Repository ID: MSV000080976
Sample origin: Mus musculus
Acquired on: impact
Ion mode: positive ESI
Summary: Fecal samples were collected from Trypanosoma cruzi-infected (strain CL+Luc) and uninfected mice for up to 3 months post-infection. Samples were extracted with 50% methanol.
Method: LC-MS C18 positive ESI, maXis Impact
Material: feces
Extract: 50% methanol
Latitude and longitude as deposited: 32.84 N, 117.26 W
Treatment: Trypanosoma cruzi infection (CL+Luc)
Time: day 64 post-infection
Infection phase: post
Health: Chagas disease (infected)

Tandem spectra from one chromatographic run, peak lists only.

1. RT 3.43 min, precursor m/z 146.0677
128.0543 | 100; 146.0648 | 51; 129.0509 | 24; 130.0474 | 4; 105.0496 | 3

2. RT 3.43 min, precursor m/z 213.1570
135.1216 | 100; 93.0754 | 26; 107.0906 | 22; 133.1065 | 15; 79.0599 | 13; 91.0600 | 10; 136.1249 | 6; 105.0494 | 6; 105.0750 | 6; 95.0556 | 4
149.1372 | 4; 97.0695 | 4; 83.0539 | 4; 151.1171 | 3

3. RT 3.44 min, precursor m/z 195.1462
135.1208 | 100; 93.0750 | 30; 133.1048 | 23; 79.0598 | 22; 91.0599 | 21; 107.0907 | 19; 105.0755 | 11; 135.0466 | 9; 107.0523 | 8; 95.0523 | 7
133.0691 | 6; 105.0527 | 6; 81.0753 | 6; 118.0474 | 5

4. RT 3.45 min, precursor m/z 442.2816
206.1217 | 100; 205.1375 | 17; 277.1950 | 17; 207.1246 | 14; 276.2105 | 12; 294.2211 | 11; 107.0542 | 11; 425.2462 | 9; 220.1371 | 7; 72.0870 | 5
149.0645 | 5; 223.1481 | 4; 278.1983 | 3

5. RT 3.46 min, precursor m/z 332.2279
173.1331 | 100; 86.1019 | 52; 128.1116 | 12; 174.1346 | 6; 132.1069 | 6; 110.0754 | 4; 219.1377 | 4; 120.0848 | 4; 201.1289 | 3; 245.1906 | 3

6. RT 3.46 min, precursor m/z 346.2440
86.1020 | 100; 187.1484 | 98; 233.1526 | 47; 142.1276 | 31; 132.1067 | 29; 74.0666 | 16; 215.1430 | 14; 169.1384 | 9; 120.0864 | 9; 152.1140 | 7
188.1504 | 7; 143.1241 | 7; 110.0765 | 7; 129.1065 | 6

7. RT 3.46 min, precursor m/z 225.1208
163.0630 | 100; 119.0904 | 43; 162.0588 | 38; 137.1005 | 21; 91.0592 | 17; 145.0532 | 17; 135.0673 | 15; 134.0655 | 11; 164.0636 | 10; 133.1054 | 10
120.0910 | 10; 105.0747 | 10; 117.0741 | 9; 144.0485 | 9

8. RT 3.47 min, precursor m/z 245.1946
119.0905 | 100; 137.1007 | 50; 91.0595 | 37; 133.1058 | 32; 86.1013 | 20; 161.1008 | 17; 179.1105 | 15; 117.0748 | 14; 105.0756 | 12; 165.0956 | 11
120.0945 | 11; 146.1231 | 11; 72.0869 | 10; 125.0640 | 9

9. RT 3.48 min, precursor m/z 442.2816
206.1215 | 100; 205.1374 | 17; 277.1949 | 16; 207.1245 | 13; 107.0543 | 12; 294.2209 | 10; 276.2104 | 10; 425.2455 | 7; 220.1371 | 7; 72.0871 | 5
149.0641 | 5; 223.1479 | 4; 278.1980 | 3

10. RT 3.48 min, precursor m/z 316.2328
86.1019 | 100; 157.1381 | 81; 120.0853 | 13; 132.1062 | 8; 185.1320 | 6; 245.1892 | 6; 314.2094 | 5; 172.1113 | 5; 87.1042 | 4; 110.0756 | 4
158.1411 | 3

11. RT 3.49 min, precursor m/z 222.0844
162.0594 | 100; 144.0491 | 15; 134.0647 | 13; 116.0544 | 8; 148.0441 | 7; 163.0627 | 6; 107.0539 | 4

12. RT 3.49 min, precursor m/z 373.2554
86.1022 | 100; 157.1382 | 69; 243.1374 | 31; 197.1335 | 28; 120.0857 | 27; 132.1065 | 20; 215.1425 | 19; 143.1229 | 17; 136.0808 | 12; 189.1288 | 11
84.0501 | 10; 102.0597 | 9; 185.1332 | 8; 116.0760 | 7

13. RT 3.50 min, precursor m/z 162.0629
162.0598 | 100; 116.0546 | 55; 89.0442 | 19; 144.0484 | 17; 134.0641 | 12; 117.0595 | 6; 120.0496 | 5; 107.0534 | 2; 91.0572 | 2

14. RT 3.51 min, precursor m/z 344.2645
86.1020 | 100; 185.1690 | 55; 229.1580 | 34; 72.0866 | 18; 70.0717 | 17; 245.1899 | 10; 187.1482 | 8; 183.1526 | 8; 213.1635 | 5; 132.1061 | 5
87.1054 | 5; 129.1064 | 5; 233.1528 | 4; 230.1609 | 4

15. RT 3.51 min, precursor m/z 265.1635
120.0857 | 100; 72.0871 | 59; 166.0907 | 22; 110.0775 | 14; 107.0533 | 8; 121.0886 | 7; 146.0642 | 7; 91.0600 | 7; 141.1071 | 7; 61.0162 | 6
143.0914 | 6; 131.0550 | 6; 103.0601 | 5; 84.0867 | 5

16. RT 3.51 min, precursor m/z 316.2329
159.0965 | 100; 86.1017 | 73; 188.0749 | 61; 157.1382 | 44; 179.0755 | 36; 144.0848 | 36; 245.1388 | 36; 120.0852 | 31; 132.0848 | 30; 146.0640 | 29
225.0804 | 27; 130.0704 | 24; 170.0643 | 22; 84.0863 | 13

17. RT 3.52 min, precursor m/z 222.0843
162.0596 | 100; 144.0487 | 14; 134.0643 | 14; 116.0540 | 12; 148.0441 | 10; 107.0537 | 8; 163.0625 | 7; 165.0291 | 7

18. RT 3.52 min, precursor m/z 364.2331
120.0857 | 100; 86.1021 | 74; 166.0910 | 62; 158.1042 | 58; 171.1534 | 43; 72.0868 | 38; 110.0760 | 29; 203.1248 | 28; 152.0764 | 26; 147.1182 | 26
104.0584 | 24; 136.0807 | 23; 84.0862 | 21; 130.0910 | 21

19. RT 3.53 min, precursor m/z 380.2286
187.1484 | 100; 86.1021 | 22; 142.1273 | 19; 101.0762 | 10; 188.1516 | 10; 120.0856 | 9; 143.1236 | 7; 74.0663 | 4; 166.0906 | 4

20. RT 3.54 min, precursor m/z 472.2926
236.1318 | 100; 206.1216 | 95; 137.0644 | 21; 235.1478 | 19; 455.2562 | 19; 237.1345 | 19; 307.2052 | 17; 205.1362 | 17; 306.2201 | 16; 277.1937 | 14
86.1022 | 13; 207.1242 | 13; 294.2204 | 11; 276.2100 | 11

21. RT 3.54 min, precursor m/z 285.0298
156.0158 | 100; 108.0496 | 97; 92.0547 | 67; 130.0215 | 10; 110.0655 | 8; 120.0597 | 6; 157.0186 | 5; 109.0526 | 5; 93.0579 | 3

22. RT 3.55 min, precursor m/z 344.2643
86.1024 | 100; 229.1584 | 74; 185.1697 | 55; 72.0867 | 21; 70.0713 | 18; 120.0866 | 15; 137.1002 | 14; 187.1483 | 13; 183.1528 | 13; 110.0759 | 12
230.1648 | 11; 213.1622 | 11; 84.0855 | 10; 231.1740 | 9

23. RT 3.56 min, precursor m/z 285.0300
108.0494 | 100; 156.0158 | 91; 92.0548 | 72; 110.0658 | 11; 130.0216 | 9; 157.0178 | 5; 120.0604 | 5; 109.0520 | 4; 93.0581 | 3

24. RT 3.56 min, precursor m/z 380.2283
187.1482 | 100; 86.1021 | 26; 142.1273 | 23; 120.0851 | 20; 143.1238 | 10; 101.0765 | 10; 136.0800 | 7; 110.0760 | 7; 188.1512 | 6; 166.0909 | 6
215.1433 | 4; 267.1366 | 4; 169.1394 | 3; 74.0658 | 3

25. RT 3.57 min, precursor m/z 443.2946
206.1213 | 100; 187.1482 | 96; 215.1433 | 38; 86.1024 | 28; 120.0854 | 24; 425.2451 | 19; 107.0541 | 14; 277.1951 | 13; 207.1237 | 13; 116.0750 | 13
205.1363 | 13; 220.1371 | 11; 157.1376 | 10; 188.1512 | 10

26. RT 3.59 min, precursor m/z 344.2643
86.1021 | 100; 185.1692 | 64; 72.0872 | 29; 245.1902 | 16; 213.1644 | 10; 70.0718 | 7; 231.1733 | 7; 132.1075 | 6; 87.1051 | 6; 199.1854 | 6
186.1721 | 6; 120.0852 | 6; 183.1525 | 5; 110.0751 | 5

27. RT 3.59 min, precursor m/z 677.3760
319.1429 | 100; 171.1172 | 91; 86.1022 | 71; 228.1375 | 54; 172.0758 | 52; 387.2050 | 52; 394.1740 | 50; 120.0859 | 47; 284.2003 | 46; 489.2492 | 45
223.1127 | 44; 285.1599 | 42; 455.2626 | 35; 143.1217 | 34

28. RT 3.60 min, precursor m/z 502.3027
236.1320 | 100; 279.1383 | 26; 86.1023 | 25; 307.2052 | 20; 235.1477 | 18; 120.0854 | 17; 306.2221 | 16; 137.0643 | 15; 324.2323 | 15; 237.1345 | 14
423.3252 | 13; 199.1846 | 10; 136.0812 | 10; 72.0871 | 10

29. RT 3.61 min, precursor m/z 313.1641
120.0858 | 100; 149.0639 | 12; 86.1020 | 11; 103.0605 | 10; 110.0759 | 8; 121.0894 | 8; 179.0735 | 7; 146.0645 | 7; 123.0483 | 6; 130.0871 | 6
146.1236 | 6; 145.0681 | 6; 311.1443 | 5; 138.0960 | 4

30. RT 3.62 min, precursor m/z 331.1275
149.0641 | 100; 152.0751 | 53; 123.0489 | 35; 161.0642 | 29; 170.0859 | 24; 165.0592 | 9; 121.0695 | 8; 295.1025 | 7; 150.0671 | 6; 259.1192 | 5
124.0805 | 5; 280.0769 | 5; 162.0667 | 5; 142.0905 | 5

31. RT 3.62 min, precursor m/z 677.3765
171.1175 | 100; 86.1019 | 79; 120.0855 | 76; 319.1428 | 75; 228.1387 | 67; 143.1232 | 58; 387.2050 | 56; 394.1733 | 56; 223.1120 | 53; 187.1118 | 52
172.0747 | 45; 285.1581 | 42; 284.2010 | 37; 215.1415 | 36

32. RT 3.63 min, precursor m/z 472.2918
86.1016 | 100; 206.1220 | 83; 120.0855 | 58; 229.1575 | 52; 171.1168 | 49; 243.1380 | 46; 455.2566 | 44; 242.1526 | 44; 110.0766 | 39; 185.1686 | 39
215.1445 | 37; 129.1071 | 34; 143.1228 | 33; 236.1299 | 30

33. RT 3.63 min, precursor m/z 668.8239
136.0808 | 100; 86.1023 | 25; 223.1119 | 22; 251.1087 | 19; 215.1432 | 17; 120.0856 | 16; 366.1331 | 15; 201.1280 | 15; 137.0843 | 13; 171.1181 | 11
229.1224 | 11; 143.1230 | 10; 129.1077 | 9; 187.1478 | 9

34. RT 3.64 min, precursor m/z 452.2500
146.0856 | 100; 100.0807 | 35; 259.1680 | 21; 120.0858 | 13; 86.1017 | 13; 156.0703 | 10; 147.0881 | 8; 239.1792 | 8; 213.1641 | 6; 126.0956 | 5
241.1591 | 5; 166.0903 | 5; 110.0746 | 5; 287.1637 | 4

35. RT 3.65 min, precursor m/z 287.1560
215.1296 | 100; 108.0500 | 38; 156.0171 | 25; 120.0853 | 21; 92.0550 | 20; 216.1317 | 14; 107.0533 | 11; 84.0856 | 10; 161.0982 | 10; 86.1007 | 9
145.1051 | 9; 203.1464 | 9; 119.0899 | 9; 158.0664 | 8

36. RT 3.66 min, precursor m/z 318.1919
159.0960 | 100; 132.0854 | 34; 144.0851 | 32; 130.0697 | 14; 170.0640 | 14; 160.0981 | 8; 120.0859 | 6; 142.0697 | 5; 301.1577 | 4; 228.0504 | 4
86.1020 | 3

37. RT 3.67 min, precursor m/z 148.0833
106.0701 | 100; 130.0702 | 73; 148.0803 | 65; 103.0589 | 45; 120.0851 | 17; 105.0504 | 16; 94.0704 | 15; 107.0734 | 7; 131.0718 | 7; 118.0697 | 6
95.0546 | 6; 91.0603 | 5; 77.0453 | 5; 104.0618 | 4

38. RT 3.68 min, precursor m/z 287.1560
215.1294 | 100; 216.1333 | 11; 158.0647 | 7; 156.0132 | 4; 110.0778 | 4; 92.0569 | 4; 160.0801 | 4; 105.0730 | 3

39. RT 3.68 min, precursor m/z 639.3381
263.1424 | 100; 236.1166 | 71; 313.1794 | 55; 349.2003 | 40; 331.1890 | 38; 295.1679 | 37; 120.0856 | 34; 116.0751 | 32; 341.1735 | 30; 377.1945 | 29
323.1630 | 29; 265.1580 | 28; 293.1526 | 26; 218.1059 | 22

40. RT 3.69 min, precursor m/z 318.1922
159.0967 | 100; 132.0855 | 36; 144.0858 | 32; 170.0641 | 23; 120.0855 | 21; 110.0750 | 16; 130.0698 | 15; 160.0986 | 15; 147.1192 | 14; 130.0904 | 13
142.0701 | 12; 129.1083 | 12; 84.0861 | 11; 136.0792 | 9

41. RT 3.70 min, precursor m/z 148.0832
106.0703 | 100; 130.0697 | 76; 148.0803 | 63; 103.0594 | 48; 105.0496 | 15; 94.0705 | 15; 120.0850 | 14; 107.0731 | 7; 131.0730 | 7; 77.0456 | 6
95.0537 | 6; 118.0696 | 5; 128.0543 | 5; 104.0563 | 4

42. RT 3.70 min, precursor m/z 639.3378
236.1168 | 100; 263.1426 | 95; 349.1999 | 62; 313.1788 | 49; 377.1946 | 40; 331.1893 | 33; 116.0754 | 33; 295.1684 | 31; 341.1735 | 30; 120.0857 | 28
323.1637 | 27; 218.1065 | 23; 265.1571 | 23; 359.1838 | 19

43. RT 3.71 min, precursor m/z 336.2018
120.0863 | 100; 86.1022 | 72; 143.1219 | 70; 166.0921 | 16; 208.0654 | 14; 130.0727 | 11; 110.0765 | 11; 159.0953 | 10; 136.0808 | 9; 84.0862 | 9
129.1084 | 8; 107.0550 | 7; 177.1060 | 7; 121.1037 | 6

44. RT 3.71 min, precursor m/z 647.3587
274.1066 | 100; 201.1260 | 58; 159.0810 | 56; 86.1019 | 51; 131.0867 | 41; 120.0852 | 37; 136.0804 | 28; 229.1220 | 25; 215.1429 | 23; 302.1007 | 21
242.1524 | 21; 243.1376 | 18; 300.1574 | 17; 155.0856 | 17

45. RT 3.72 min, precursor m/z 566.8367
217.1405 | 100; 172.1198 | 42; 104.0579 | 25; 245.1361 | 23; 86.1020 | 22; 302.1556 | 21; 218.1484 | 20; 216.1014 | 15; 143.1221 | 14; 287.1368 | 13
171.1169 | 11; 147.1175 | 10; 331.2374 | 9; 370.1742 | 8

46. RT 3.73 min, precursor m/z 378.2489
120.0853 | 100; 86.1019 | 86; 185.1687 | 50; 176.1111 | 22; 172.1182 | 20; 217.1400 | 19; 166.0901 | 18; 187.1498 | 18; 221.1317 | 15; 72.0874 | 13
233.1590 | 11; 265.1567 | 11; 121.0892 | 8; 110.0771 | 8

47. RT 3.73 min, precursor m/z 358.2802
86.1021 | 100; 199.1837 | 35; 289.1655 | 14; 245.1903 | 10; 120.0870 | 9; 110.0759 | 8; 87.1055 | 7; 84.0866 | 5; 200.1873 | 4; 116.0763 | 4
130.0915 | 3

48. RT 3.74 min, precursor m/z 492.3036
86.1023 | 100; 120.0848 | 99; 145.0651 | 74; 129.1075 | 70; 201.1272 | 67; 136.0803 | 66; 169.1371 | 62; 199.1483 | 58; 110.0761 | 51; 197.1331 | 46
116.0759 | 44; 229.1205 | 36; 173.1336 | 34; 147.1177 | 30

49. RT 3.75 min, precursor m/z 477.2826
187.1482 | 100; 120.0855 | 41; 116.0753 | 31; 263.1422 | 30; 215.1426 | 27; 188.1511 | 12; 86.1018 | 6; 264.1460 | 5; 142.1274 | 5; 121.0889 | 4
216.1462 | 4; 101.0757 | 3; 143.1229 | 3

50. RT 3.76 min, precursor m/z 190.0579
144.0489 | 100; 162.0593 | 89; 116.0541 | 72; 89.0443 | 7; 117.0570 | 6; 163.0623 | 6; 145.0516 | 4

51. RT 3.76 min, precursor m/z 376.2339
263.1423 | 100; 120.0855 | 47; 70.0712 | 25; 86.1025 | 22; 217.1391 | 15; 264.1447 | 12; 172.1195 | 10; 183.1531 | 9; 166.0905 | 6; 211.1474 | 6
110.0761 | 6; 303.1460 | 6; 219.1513 | 5; 121.0881 | 5

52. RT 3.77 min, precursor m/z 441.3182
229.1584 | 100; 120.0854 | 65; 225.0944 | 41; 233.0956 | 35; 86.1022 | 33; 70.0717 | 27; 185.1700 | 25; 251.1427 | 25; 157.1122 | 24; 169.1371 | 23
197.1320 | 21; 110.0754 | 19; 98.0657 | 18; 285.1158 | 16

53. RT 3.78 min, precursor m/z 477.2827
187.1481 | 100; 120.0854 | 42; 116.0752 | 32; 263.1422 | 28; 215.1426 | 27; 188.1512 | 11; 86.1021 | 7; 264.1456 | 5; 142.1269 | 5; 121.0884 | 4
216.1453 | 4; 101.0758 | 3

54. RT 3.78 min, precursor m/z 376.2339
120.0854 | 100; 263.1422 | 68; 217.1400 | 30; 86.1019 | 25; 172.1190 | 19; 70.0715 | 18; 219.1526 | 12; 279.1723 | 10; 104.0587 | 9; 264.1465 | 8
183.1528 | 7; 72.0871 | 6; 121.0890 | 6; 166.0907 | 6

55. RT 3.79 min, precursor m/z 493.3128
86.1020 | 100; 244.1693 | 96; 120.0857 | 69; 187.1464 | 47; 199.1841 | 31; 147.1170 | 29; 129.1072 | 28; 145.1015 | 28; 243.1364 | 27; 110.0763 | 26
136.0797 | 26; 215.1413 | 25; 185.1701 | 24; 474.2271 | 22

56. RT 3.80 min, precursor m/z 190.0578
162.0596 | 100; 144.0487 | 90; 116.0540 | 66; 89.0441 | 9; 145.0522 | 6; 163.0598 | 4; 146.0550 | 3

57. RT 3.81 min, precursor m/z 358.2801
86.1019 | 100; 199.1846 | 35; 245.1898 | 14; 120.0865 | 5; 132.1069 | 5; 87.1047 | 5; 105.0753 | 3; 227.1794 | 3

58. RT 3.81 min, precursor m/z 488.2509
166.0542 | 100; 138.0594 | 20; 295.1681 | 13; 122.0646 | 11; 108.0498 | 10; 167.0570 | 9; 170.1216 | 8; 126.0597 | 8; 120.0854 | 7; 86.1020 | 5
148.0436 | 4; 341.1727 | 4; 166.0913 | 3

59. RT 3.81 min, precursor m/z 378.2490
120.0852 | 100; 86.1022 | 58; 185.1691 | 51; 263.1443 | 26; 72.0864 | 16; 166.0898 | 14; 217.1390 | 13; 172.1203 | 11; 70.0716 | 11; 187.1493 | 10
110.0765 | 9; 147.1191 | 9; 193.1258 | 8; 159.0970 | 8

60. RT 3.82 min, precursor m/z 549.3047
146.0857 | 100; 259.1689 | 69; 263.1429 | 48; 287.1633 | 36; 116.0755 | 30; 120.0854 | 26; 239.1794 | 22; 100.0807 | 13; 260.1723 | 10; 86.1020 | 10
267.1739 | 9; 264.1455 | 8; 147.0877 | 7; 288.1656 | 6

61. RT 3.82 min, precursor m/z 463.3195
86.1021 | 100; 120.0846 | 62; 173.1327 | 54; 185.1692 | 54; 458.2985 | 42; 110.0760 | 34; 199.1122 | 33; 171.1168 | 33; 147.1167 | 32; 377.1427 | 31
129.1062 | 28; 181.1014 | 28; 260.2016 | 27; 359.1292 | 25

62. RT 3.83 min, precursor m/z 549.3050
146.0856 | 100; 259.1684 | 71; 263.1425 | 41; 287.1632 | 33; 116.0753 | 28; 120.0856 | 21; 239.1791 | 16; 100.0808 | 13; 260.1718 | 11; 86.1022 | 10
264.1453 | 8; 147.0886 | 7; 267.1743 | 6; 288.1658 | 5

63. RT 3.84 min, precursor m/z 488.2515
166.0543 | 100; 86.1019 | 25; 120.0861 | 21; 138.0590 | 17; 122.0655 | 14; 295.1673 | 13; 167.0573 | 10; 126.0593 | 10; 243.0929 | 9; 243.1381 | 8
170.1208 | 8; 108.0497 | 7; 199.1843 | 7; 171.1176 | 6

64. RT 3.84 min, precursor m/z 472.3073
187.1489 | 100; 120.0851 | 79; 86.1017 | 43; 229.1584 | 43; 159.0808 | 41; 215.1428 | 38; 116.0754 | 34; 187.0764 | 32; 200.1433 | 30; 263.1444 | 27
147.1171 | 23; 157.1378 | 22; 129.1072 | 21; 141.0707 | 20

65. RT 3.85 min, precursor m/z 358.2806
86.1021 | 100; 199.1848 | 43; 204.0675 | 16; 245.1879 | 11; 110.0759 | 10; 132.1054 | 9; 130.0706 | 9; 137.0647 | 9; 147.1195 | 9; 130.0908 | 9
95.0924 | 8; 120.0852 | 8; 216.1250 | 7; 146.0633 | 7

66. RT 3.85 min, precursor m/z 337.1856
164.0750 | 100; 136.0810 | 29; 182.0856 | 25; 124.0812 | 15; 120.0858 | 6; 165.0774 | 6; 110.0771 | 5; 137.0847 | 4

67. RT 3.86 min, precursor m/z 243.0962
172.0914 | 100; 198.0703 | 81; 216.0805 | 66; 170.0757 | 26; 145.0804 | 20; 200.0853 | 13; 130.0697 | 11; 173.0941 | 8; 199.0734 | 6; 217.0838 | 6
103.0595 | 6; 118.0702 | 5; 190.1019 | 5; 157.0705 | 4

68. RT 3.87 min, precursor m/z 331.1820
259.1555 | 100; 269.1914 | 12; 260.1585 | 9; 110.0765 | 6; 171.1225 | 6; 86.1032 | 6; 287.2053 | 6; 157.1057 | 5; 159.1214 | 5; 241.1992 | 5
251.1808 | 5; 107.0542 | 4; 137.1008 | 4; 143.0921 | 4

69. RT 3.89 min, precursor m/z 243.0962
172.0914 | 100; 198.0704 | 80; 216.0805 | 66; 170.0759 | 26; 145.0806 | 20; 200.0868 | 12; 130.0691 | 10; 103.0591 | 6; 199.0757 | 5; 173.0936 | 5
217.0824 | 5; 190.1023 | 5; 118.0696 | 4; 157.0743 | 3

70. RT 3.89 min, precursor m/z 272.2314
254.2152 | 100; 222.1899 | 22; 255.2191 | 8; 95.0905 | 5; 81.0762 | 3

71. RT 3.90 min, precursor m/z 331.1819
259.1562 | 100; 123.0486 | 43; 86.1030 | 35; 260.1560 | 16; 107.0548 | 13; 157.1382 | 12; 225.0944 | 11; 146.1218 | 11; 145.1058 | 11; 131.0900 | 10
273.1719 | 10; 133.1066 | 8; 159.1229 | 8; 269.1954 | 7

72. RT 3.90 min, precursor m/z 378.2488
120.0856 | 100; 219.1541 | 16; 180.1060 | 10; 72.0870 | 10; 110.0771 | 7; 86.1018 | 6; 136.0650 | 6; 121.0877 | 6; 229.1593 | 5; 145.1076 | 5
121.1052 | 5; 217.1416 | 4; 105.0759 | 4; 231.1754 | 4

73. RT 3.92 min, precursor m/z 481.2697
356.2463 | 100; 126.0274 | 56; 85.0340 | 40; 120.0853 | 38; 231.1627 | 32; 173.1335 | 31; 357.2497 | 26; 86.1020 | 23; 302.1461 | 21; 269.1783 | 18
180.1073 | 16; 149.1374 | 15; 110.0763 | 14; 144.1069 | 14

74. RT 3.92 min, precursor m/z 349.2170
110.0760 | 100; 209.1077 | 39; 322.1903 | 39; 223.1583 | 33; 168.1085 | 32; 181.1119 | 31; 86.1019 | 29; 104.0585 | 28; 192.0802 | 27; 147.1222 | 26
190.1285 | 21; 136.0918 | 20; 120.0857 | 19; 251.1547 | 17

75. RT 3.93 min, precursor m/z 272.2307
254.2150 | 100; 222.1901 | 24; 255.2190 | 14; 95.0935 | 7; 105.0748 | 7; 81.0768 | 6; 147.1243 | 6; 214.0804 | 5; 121.1053 | 5; 84.0855 | 5
109.1066 | 5; 121.0694 | 5; 145.1072 | 5; 119.0910 | 4

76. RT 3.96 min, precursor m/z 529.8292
199.1846 | 100; 86.1024 | 63; 227.1791 | 55; 450.3009 | 46; 120.0854 | 41; 155.0865 | 33; 502.2318 | 31; 431.1953 | 27; 110.0763 | 26; 156.0815 | 25
302.1552 | 24; 147.1171 | 22; 381.2179 | 19; 527.2086 | 17

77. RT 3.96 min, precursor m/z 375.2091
303.1809 | 100; 304.1844 | 14; 120.0858 | 9

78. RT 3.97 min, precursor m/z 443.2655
206.1220 | 100; 295.2050 | 35; 130.1273 | 22; 278.1787 | 22; 207.1251 | 15; 107.0539 | 15; 277.1953 | 8; 296.2080 | 5; 149.0649 | 4; 279.1823 | 4
86.1024 | 4

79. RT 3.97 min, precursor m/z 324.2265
133.1057 | 100; 105.0758 | 48; 147.1212 | 46; 131.0901 | 42; 149.1002 | 37; 86.1016 | 29; 175.1154 | 27; 91.0592 | 24; 119.0900 | 23; 151.0800 | 19
132.1074 | 17; 193.1257 | 16; 93.0752 | 15; 109.0694 | 14

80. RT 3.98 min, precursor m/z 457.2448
206.1214 | 100; 309.1841 | 48; 126.0962 | 32; 229.1588 | 32; 144.1068 | 27; 292.1589 | 21; 107.0544 | 17; 143.1226 | 14; 207.1253 | 14; 86.1022 | 13
291.1735 | 12; 199.1851 | 12; 310.1876 | 9; 70.0719 | 6

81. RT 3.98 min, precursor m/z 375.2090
303.1814 | 100; 120.0853 | 14; 304.1854 | 12; 263.1433 | 5; 129.1074 | 5

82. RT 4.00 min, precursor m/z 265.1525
167.1106 | 100; 123.0855 | 29; 141.0961 | 20; 201.1317 | 19; 219.1417 | 15; 119.0901 | 14; 165.0945 | 14; 131.0890 | 13; 105.0747 | 13; 151.0788 | 13
159.1217 | 12; 229.1266 | 12; 147.0840 | 12; 247.1346 | 11

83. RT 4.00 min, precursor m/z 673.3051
344.1751 | 100; 343.1682 | 37; 548.2087 | 27; 469.2595 | 26; 345.1800 | 20; 549.2111 | 11; 470.2633 | 10; 86.1010 | 5; 215.1439 | 4; 550.2128 | 4
120.0838 | 4; 468.2570 | 4; 187.1477 | 4; 201.1266 | 4

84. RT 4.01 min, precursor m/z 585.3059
166.0545 | 100; 295.1686 | 26; 138.0597 | 13; 167.0574 | 11; 120.0853 | 11; 541.2678 | 9; 86.1019 | 8; 116.0751 | 7; 122.0642 | 7; 251.1431 | 6
323.1647 | 6; 126.0594 | 5; 187.1473 | 5; 201.1267 | 5

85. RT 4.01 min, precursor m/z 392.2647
120.0854 | 100; 86.1019 | 98; 187.1492 | 55; 377.2806 | 48; 359.2728 | 28; 318.1650 | 27; 342.2456 | 25; 199.1840 | 25; 317.1605 | 25; 233.1688 | 21
390.1848 | 21; 147.0850 | 21; 360.2549 | 19; 147.1203 | 17

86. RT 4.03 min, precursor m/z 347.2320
159.1216 | 100; 329.2143 | 88; 145.1053 | 75; 311.2032 | 72; 157.1058 | 65; 161.1368 | 62; 147.1214 | 58; 171.1210 | 45; 203.1104 | 44; 253.1991 | 40
131.0898 | 39; 217.1264 | 37; 173.1369 | 35; 265.1983 | 35

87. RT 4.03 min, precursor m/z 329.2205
145.1058 | 100; 159.1217 | 89; 311.2036 | 88; 147.1220 | 76; 173.1373 | 67; 131.0896 | 52; 143.0897 | 50; 157.1051 | 50; 253.1987 | 49; 161.1374 | 39
105.0750 | 39; 171.1217 | 39; 119.0894 | 37; 201.0951 | 37

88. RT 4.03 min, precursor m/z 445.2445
250.1475 | 100; 267.1739 | 75; 137.0640 | 66; 206.1213 | 18; 251.1495 | 17; 179.0744 | 14; 268.1772 | 12; 72.0874 | 9; 138.0679 | 9; 295.2075 | 9
86.1015 | 8; 120.0856 | 8; 173.1320 | 7; 253.1588 | 7

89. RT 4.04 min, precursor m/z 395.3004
120.0855 | 100; 377.2827 | 58; 359.2729 | 50; 342.2460 | 42; 86.1024 | 30; 271.1706 | 26; 121.0883 | 21; 243.1778 | 21; 253.1624 | 18; 147.0849 | 18
175.0798 | 17; 121.1053 | 15; 225.1659 | 15; 215.1096 | 14

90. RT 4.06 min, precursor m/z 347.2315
273.1703 | 100; 159.1208 | 84; 345.1918 | 72; 329.2146 | 58; 145.1052 | 52; 157.1057 | 48; 311.2034 | 48; 161.1373 | 41; 147.1209 | 32; 173.1361 | 31
131.0904 | 30; 203.1109 | 26; 133.1061 | 26; 171.1213 | 26

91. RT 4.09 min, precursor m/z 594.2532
478.2644 | 100; 335.2393 | 75; 460.2537 | 62; 479.2674 | 32; 208.0676 | 27; 336.2429 | 22; 353.2499 | 20; 126.0269 | 18; 461.2568 | 18; 227.1470 | 14
317.2286 | 12; 253.1613 | 9; 480.2667 | 8; 352.1609 | 7
